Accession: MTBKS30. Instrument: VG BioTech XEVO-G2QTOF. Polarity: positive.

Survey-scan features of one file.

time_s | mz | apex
695 | 502.358 | 4.8e2
695 | 254.153 | 4.7e2
695 | 678.462 | 6.0e2
695 | 722.486 | 6.2e2
695 | 545.384 | 1.1e3
695 | 897.615 | 6.9e2
695 | 612.501 | 5.2e2
695 | 589.408 | 1.4e3
695 | 171.148 | 6.1e2
695 | 809.518 | 4.6e2
696 | 545.377 | 1.3e3
696 | 897.595 | 9.8e2
696 | 501.351 | 1.2e3
696 | 568.476 | 5.5e2
696 | 349.180 | 6.0e2
696 | 853.542 | 4.6e2
696 | 633.421 | 6.8e2
696 | 413.298 | 8.4e2
697 | 457.329 | 1.0e3
697 | 413.302 | 9.6e2
697 | 545.382 | 1.0e3
697 | 104.107 | 8.2e2
697 | 897.585 | 7.9e2
697 | 338.342 | 4.4e2
697 | 634.431 | 4.7e2
698 | 765.519 | 8.9e2
698 | 289.143 | 5.9e2
698 | 490.295 | 5.0e2
698 | 354.410 | 4.8e2
699 | 349.175 | 5.2e2
699 | 721.500 | 5.1e2
699 | 633.441 | 5.6e2
699 | 765.507 | 6.6e2
699 | 589.419 | 5.0e2
699 | 589.398 | 5.2e2
699 | 281.298 | 4.7e2
699 | 153.142 | 5.1e2
699 | 130.161 | 5.1e2
700 | 245.117 | 6.0e2
700 | 419.317 | 4.5e2
700 | 153.138 | 6.7e2
701 | 853.574 | 5.8e2
701 | 349.180 | 4.9e2
701 | 289.139 | 6.1e2
701 | 367.187 | 4.9e2
701 | 721.491 | 5.1e2
702 | 457.269 | 7.4e2
702 | 349.175 | 6.2e2
702 | 351.192 | 6.0e2
702 | 289.140 | 5.5e2
702 | 367.189 | 6.0e2
703 | 171.148 | 6.3e2
703 | 419.315 | 8.0e2
703 | 354.410 | 4.5e2
703 | 289.143 | 6.7e2
703 | 124.088 | 4.8e2
704 | 457.273 | 8.1e2
704 | 335.201 | 5.7e2
705 | 335.198 | 5.7e2
705 | 351.193 | 5.7e2
705 | 457.271 | 1.1e3
705 | 419.309 | 5.2e2
706 | 121.065 | 4.8e2
706 | 289.141 | 6.9e2
706 | 351.191 | 5.8e2
706 | 363.159 | 4.6e2
707 | 637.419 | 5.6e2
707 | 225.170 | 5.0e2
707 | 363.154 | 4.5e2
707 | 457.274 | 5.9e2
708 | 637.409 | 7.0e2
708 | 349.177 | 5.9e2
708 | 335.201 | 4.7e2
708 | 289.138 | 5.6e2
708 | 367.189 | 4.6e2
709 | 349.180 | 5.0e2
709 | 225.166 | 4.7e2
710 | 349.177 | 6.5e2
710 | 289.142 | 5.6e2
711 | 245.115 | 8.1e2
712 | 365.172 | 4.4e2
712 | 335.201 | 5.0e2
713 | 335.194 | 4.9e2
714 | 225.169 | 4.4e2
714 | 171.149 | 6.8e2
714 | 124.087 | 6.7e2
714 | 349.178 | 4.8e2
715 | 121.065 | 5.4e2
715 | 504.309 | 6.7e2
715 | 146.979 | 5.5e2
716 | 289.140 | 6.3e2
716 | 526.319 | 6.7e2
716 | 837.569 | 7.3e2
716 | 130.159 | 5.4e2
716 | 881.595 | 9.2e2
716 | 926.618 | 4.9e2
716 | 969.643 | 6.2e2
716 | 837.583 | 5.4e2
718 | 349.184 | 4.4e2
718 | 881.609 | 7.0e2
718 | 705.497 | 5.6e2
718 | 749.515 | 6.5e2
718 | 225.168 | 5.2e2
719 | 504.307 | 7.5e2
719 | 749.521 | 7.1e2
719 | 882.608 | 4.5e2
719 | 124.087 | 7.5e2
719 | 705.493 | 7.0e2
719 | 661.465 | 5.8e2
719 | 837.563 | 8.8e2
719 | 925.624 | 8.1e2
719 | 289.141 | 5.3e2
719 | 793.548 | 8.5e2
719 | 234.964 | 4.4e2
719 | 661.466 | 8.7e2
719 | 749.504 | 4.9e2
720 | 661.459 | 5.2e2
720 | 254.155 | 4.7e2
720 | 349.178 | 5.2e2
720 | 793.559 | 4.7e2
720 | 338.339 | 7.8e2
720 | 225.170 | 5.0e2
721 | 617.438 | 7.2e2
721 | 289.140 | 4.7e2
721 | 351.187 | 4.8e2
721 | 254.153 | 4.8e2
722 | 349.181 | 4.9e2
722 | 749.519 | 7.2e2
722 | 837.578 | 4.4e2
722 | 335.198 | 5.7e2
722 | 351.193 | 4.9e2
722 | 245.113 | 5.9e2
723 | 338.344 | 5.4e2
723 | 289.142 | 6.4e2
723 | 485.366 | 5.1e2
723 | 365.168 | 5.3e2
723 | 234.962 | 4.8e2
724 | 245.112 | 4.8e2
724 | 236.961 | 4.7e2
724 | 441.333 | 4.6e2
725 | 104.107 | 6.0e2
725 | 130.158 | 4.5e2
725 | 146.982 | 5.0e2
726 | 245.116 | 8.2e2
726 | 153.138 | 7.4e2
726 | 349.177 | 6.4e2
726 | 427.375 | 1.1e3
726 | 466.338 | 9.3e2
726 | 289.142 | 5.6e2
727 | 234.964 | 5.7e2
727 | 225.166 | 5.3e2
727 | 153.136 | 6.2e2
727 | 236.144 | 4.6e2
728 | 254.153 | 4.6e2
728 | 349.185 | 4.6e2
728 | 245.115 | 8.0e2
728 | 335.197 | 5.0e2
729 | 466.337 | 6.4e2
729 | 289.140 | 6.1e2
729 | 146.979 | 4.5e2
729 | 146.980 | 4.9e2
729 | 245.113 | 8.6e2
729 | 124.086 | 7.7e2
730 | 236.963 | 4.4e2
730 | 466.335 | 5.6e2
730 | 234.966 | 5.0e2
731 | 335.195 | 5.0e2
731 | 236.963 | 4.6e2
732 | 245.116 | 7.3e2
733 | 254.153 | 5.7e2
735 | 234.964 | 6.4e2
735 | 104.107 | 7.2e2
735 | 236.962 | 5.4e2
735 | 335.199 | 5.1e2
735 | 289.142 | 5.0e2
735 | 254.156 | 4.8e2
735 | 367.187 | 4.4e2
736 | 335.195 | 4.7e2
736 | 171.148 | 6.5e2
736 | 289.137 | 4.5e2
737 | 153.138 | 7.3e2
737 | 245.114 | 7.5e2
737 | 225.167 | 4.7e2
737 | 236.964 | 6.1e2
737 | 351.195 | 4.5e2
737 | 335.198 | 6.8e2
738 | 289.141 | 5.6e2
740 | 234.962 | 5.6e2
741 | 289.140 | 5.6e2
743 | 289.143 | 4.4e2
743 | 236.960 | 4.4e2
743 | 335.196 | 4.8e2
743 | 130.159 | 5.1e2
745 | 225.168 | 5.1e2
745 | 559.089 | 6.0e2
745 | 349.178 | 5.6e2
746 | 335.198 | 5.2e2
746 | 558.094 | 7.2e2
746 | 236.961 | 4.5e2
746 | 146.983 | 5.0e2
747 | 559.093 | 7.2e2
747 | 104.107 | 7.2e2
747 | 234.964 | 5.3e2
747 | 351.193 | 4.4e2
747 | 536.167 | 7.0e2
747 | 236.965 | 5.2e2
747 | 234.962 | 5.5e2
748 | 153.138 | 5.8e2
749 | 225.168 | 6.3e2
749 | 558.102 | 5.2e2
750 | 121.065 | 5.0e2
750 | 245.116 | 7.9e2
750 | 171.148 | 5.4e2
750 | 367.191 | 4.4e2
751 | 557.095 | 9.8e2
751 | 171.153 | 4.4e2
751 | 557.104 | 8.3e2
752 | 335.200 | 5.8e2
752 | 349.180 | 4.9e2
752 | 124.084 | 4.5e2
752 | 234.964 | 5.7e2
752 | 351.196 | 4.5e2
752 | 225.169 | 4.7e2
752 | 289.140 | 5.5e2
752 | 559.096 | 4.7e2
753 | 245.116 | 7.1e2
753 | 236.961 | 6.0e2
753 | 104.109 | 5.4e2
754 | 335.196 | 4.9e2
754 | 146.980 | 8.8e2
754 | 349.177 | 5.2e2
755 | 245.113 | 6.4e2
755 | 234.961 | 4.7e2
755 | 153.138 | 1.0e3
755 | 236.961 | 5.4e2
755 | 130.159 | 6.7e2
755 | 236.144 | 6.7e2
756 | 234.964 | 7.3e2
756 | 236.964 | 6.3e2
756 | 349.180 | 4.4e2
757 | 225.168 | 7.3e2
757 | 335.201 | 5.3e2
757 | 104.107 | 1.1e3
757 | 171.149 | 6.1e2
758 | 236.141 | 4.7e2
758 | 112.087 | 7.0e2
759 | 245.115 | 7.7e2
759 | 289.141 | 6.0e2
759 | 153.138 | 6.7e2
759 | 146.979 | 5.0e2
760 | 349.177 | 4.9e2
761 | 245.113 | 6.4e2
761 | 349.180 | 7.5e2
761 | 171.151 | 6.5e2
761 | 335.196 | 4.9e2
761 | 121.065 | 4.5e2
762 | 245.117 | 6.8e2
763 | 335.200 | 4.5e2
763 | 289.144 | 4.4e2
763 | 124.087 | 1.0e3
763 | 158.118 | 4.6e2
764 | 236.964 | 6.6e2
764 | 349.175 | 5.6e2
765 | 234.960 | 5.2e2
765 | 146.981 | 7.0e2
766 | 234.965 | 6.2e2
766 | 234.961 | 5.3e2
766 | 178.991 | 1.4e3
766 | 313.906 | 1.1e3
766 | 152.038 | 9.8e2
766 | 158.117 | 8.0e2
766 | 392.042 | 7.7e2
766 | 182.021 | 7.4e2
766 | 243.885 | 5.6e2
766 | 335.071 | 5.5e2
766 | 484.145 | 4.8e2
766 | 487.195 | 4.5e2
767 | 354.932 | 1.3e3
767 | 110.008 | 1.1e3
767 | 125.972 | 1.1e3
767 | 190.978 | 8.9e2
767 | 118.086 | 8.2e2
767 | 411.100 | 6.8e2
767 | 265.155 | 6.6e2
767 | 382.929 | 6.6e2
767 | 91.007 | 6.5e2
767 | 226.012 | 5.8e2
767 | 138.092 | 5.7e2
767 | 183.980 | 5.7e2
767 | 648.207 | 5.6e2
767 | 341.900 | 5.5e2
767 | 153.032 | 5.4e2
767 | 234.112 | 5.2e2
767 | 336.926 | 4.5e2
767 | 98.962 | 4.5e2
767 | 94.545 | 4.4e2
767 | 176.010 | 1.2e3
767 | 249.045 | 7.6e2
767 | 116.071 | 6.3e2
767 | 382.923 | 5.7e2
767 | 158.081 | 5.4e2
767 | 353.089 | 4.5e2
767 | 409.192 | 4.4e2
767 | 145.049 | 5.8e2
767 | 449.108 | 5.2e2
767 | 127.039 | 7.3e2
767 | 158.120 | 4.4e2
767 | 302.896 | 1.1e3
767 | 282.996 | 7.6e2
767 | 354.937 | 9.4e2
767 | 183.962 | 7.8e2
767 | 648.216 | 4.8e2
767 | 163.039 | 1.4e3
767 | 220.538 | 9.9e2
767 | 200.025 | 8.0e2
767 | 160.027 | 6.8e2
767 | 183.989 | 5.3e2
767 | 399.045 | 4.7e2
767 | 148.060 | 1.0e3
767 | 343.926 | 7.9e2
767 | 160.025 | 6.5e2
767 | 304.895 | 5.5e2
767 | 174.959 | 5.3e2
767 | 187.983 | 1.4e3
768 | 181.988 | 1.0e3
768 | 137.964 | 7.8e2
768 | 153.959 | 7.1e2
768 | 291.891 | 1.2e3
768 | 154.967 | 1.1e3
768 | 293.885 | 9.8e2
768 | 289.979 | 6.2e2
768 | 295.887 | 4.6e2
768 | 332.917 | 4.4e2
768 | 89.506 | 1.0e3
768 | 91.007 | 9.1e2
768 | 167.012 | 8.7e2
768 | 109.521 | 7.3e2
768 | 125.972 | 7.1e2
768 | 99.969 | 6.2e2
768 | 226.010 | 5.3e2
768 | 295.879 | 5.2e2
768 | 98.961 | 5.1e2
768 | 132.532 | 8.7e2
768 | 144.986 | 6.1e2
768 | 203.972 | 5.7e2
768 | 115.964 | 1.4e3
768 | 174.957 | 6.9e2
768 | 92.503 | 6.3e2
768 | 125.968 | 6.0e2
768 | 125.986 | 5.7e2
768 | 117.959 | 5.3e2
768 | 113.517 | 4.9e2
768 | 102.033 | 5.2e2
768 | 183.965 | 4.9e2
768 | 114.016 | 1.0e3
768 | 91.009 | 5.9e2
768 | 154.990 | 5.7e2
769 | 201.975 | 1.1e3
769 | 158.986 | 8.9e2
769 | 99.512 | 8.1e2
769 | 176.952 | 4.5e2
769 | 180.005 | 4.9e2
769 | 256.918 | 7.0e2
769 | 141.954 | 6.4e2
770 | 256.916 | 5.9e2
771 | 251.138 | 7.2e2
771 | 114.015 | 4.6e2
771 | 128.951 | 5.2e2
771 | 154.968 | 5.0e2
772 | 224.991 | 4.7e2
772 | 167.998 | 9.7e2
772 | 89.506 | 6.2e2
773 | 149.988 | 7.5e2
773 | 140.951 | 4.9e2
773 | 126.972 | 1.3e3
773 | 128.949 | 5.2e2
773 | 158.001 | 4.4e2
773 | 130.967 | 4.4e2
774 | 165.983 | 9.0e2
774 | 172.957 | 8.2e2
774 | 174.956 | 8.9e2
774 | 176.951 | 4.8e2
774 | 178.991 | 4.5e2
774 | 284.909 | 4.6e2
775 | 256.915 | 8.5e2
775 | 249.914 | 4.5e2
775 | 256.918 | 9.8e2
776 | 354.840 | 5.7e2
776 | 258.888 | 4.4e2
776 | 284.913 | 5.5e2
776 | 254.916 | 1.3e3
776 | 154.966 | 5.3e2
777 | 111.522 | 4.8e2
777 | 144.982 | 5.2e2
778 | 184.985 | 1.0e3
779 | 165.984 | 4.5e2
780 | 169.965 | 6.1e2
780 | 184.988 | 7.7e2
781 | 169.977 | 1.4e3
781 | 110.521 | 7.3e2
